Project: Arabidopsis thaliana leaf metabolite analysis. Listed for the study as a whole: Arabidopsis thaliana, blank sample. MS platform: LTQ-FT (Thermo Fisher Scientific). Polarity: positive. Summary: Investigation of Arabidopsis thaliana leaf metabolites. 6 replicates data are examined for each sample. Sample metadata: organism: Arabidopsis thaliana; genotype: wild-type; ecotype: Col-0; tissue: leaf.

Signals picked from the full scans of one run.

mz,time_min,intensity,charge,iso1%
611.287,32.18,9.5e3,-,-
309.004,32.20,1.1e4,-,-
609.263,32.21,8.7e3,-,-
1101.644,32.21,7.9e3,-,-
540.947,32.26,1.6e4,-,-
271.188,32.26,1.6e4,-,-
235.177,32.28,2.0e4,-,-
610.297,32.31,7.5e3,-,-
236.184,32.35,3.0e4,-,-
714.187,32.35,2.0e4,-,-
249.206,32.38,2.4e4,-,-
310.000,32.38,1.6e4,-,-
378.028,32.38,9.3e3,-,-
236.185,32.40,7.9e3,-,-
376.031,32.40,7.8e3,-,-
609.264,32.40,7.3e3,-,-
378.039,32.44,1.9e4,-,-
811.919,32.44,1.9e4,-,-
810.888,32.44,6.8e3,-,-
1120.728,32.47,1.5e4,-,-
540.612,32.49,2.0e4,-,-
271.188,32.49,1.9e4,-,-
1140.653,32.49,1.3e4,-,-
409.207,32.53,2.4e4,-,-
431.189,32.53,2.1e4,-,-
524.176,32.55,2.1e4,-,-
1077.171,32.58,2.7e4,-,-
1401.277,32.61,2.7e4,-,-
1038.272,32.64,3.4e4,-,-
904.238,32.64,1.9e4,-,-
1074.174,32.64,1.4e4,-,-
207.064,32.65,2.9e4,-,-
1040.219,32.67,3.4e4,2,63
1064.218,32.67,2.6e4,-,-
1045.201,32.67,2.6e4,-,-
698.137,32.67,1.1e4,-,-
404.095,32.68,2.9e4,-,-
310.000,32.68,1.5e4,-,-
530.601,32.70,2.6e4,-,-
953.426,32.71,2.9e4,-,-
354.176,32.76,2.3e4,-,-
249.206,32.76,2.3e4,-,-
311.995,32.80,3.5e4,-,-
236.184,32.82,3.4e4,-,-
371.206,32.85,2.3e4,-,-
393.188,32.85,2.1e4,-,-
376.042,32.85,1.9e4,-,-
949.360,32.88,3.3e4,-,-
704.151,32.89,3.8e4,-,-
609.291,32.89,2.3e4,-,-
363.072,32.89,1.3e4,-,-
980.455,32.91,2.2e4,2,118
225.076,32.94,1.5e4,-,-
698.172,32.94,1.2e4,-,-
311.001,32.94,1.1e4,-,-
524.176,32.95,2.4e4,-,-
358.107,32.95,1.7e4,-,-
953.438,32.97,2.0e4,-,-
420.061,32.98,1.4e4,-,-
714.188,33.03,2.1e4,-,-
611.287,33.08,1.3e4,-,-
235.184,33.09,1.2e4,-,-
378.039,33.11,1.7e4,-,-
376.031,33.11,8.9e3,-,-
810.386,33.11,8.0e3,-,-
271.188,33.20,1.6e4,-,-
633.255,33.27,2.5e4,-,-
376.042,33.27,1.9e4,-,-
311.001,33.27,9.8e3,-,-
1120.729,33.29,1.4e4,-,-
426.233,33.32,2.9e4,-,-
271.188,33.32,1.9e4,-,-
249.207,33.32,1.6e4,-,-
409.207,33.35,1.8e4,-,-
913.240,33.35,1.6e4,-,-
868.374,33.40,2.7e4,-,-
609.264,33.41,1.1e4,-,-
376.032,33.41,7.9e3,-,-
249.206,33.43,2.5e4,-,-
236.184,33.46,2.9e4,-,-
271.188,33.52,2.1e4,-,-
662.281,33.59,1.9e4,-,-
1125.630,33.59,7.5e3,-,-
609.264,33.61,1.1e4,-,-
376.041,33.64,1.6e4,-,-
481.191,33.65,3.5e4,-,-
249.206,33.65,2.0e4,-,-
465.096,33.67,2.4e4,-,-
388.160,33.77,3.7e4,-,-
236.184,33.79,2.2e4,-,-
271.188,33.87,2.0e4,-,-
236.184,33.90,3.1e4,-,-
249.206,33.93,2.6e4,-,-
308.003,33.93,1.4e4,-,-
607.265,33.99,1.5e4,-,-
609.264,34.05,1.1e4,-,-
953.435,34.06,2.4e4,-,-
1120.731,34.09,1.8e4,-,-
236.184,34.11,3.1e4,-,-
742.219,34.12,3.4e4,-,-
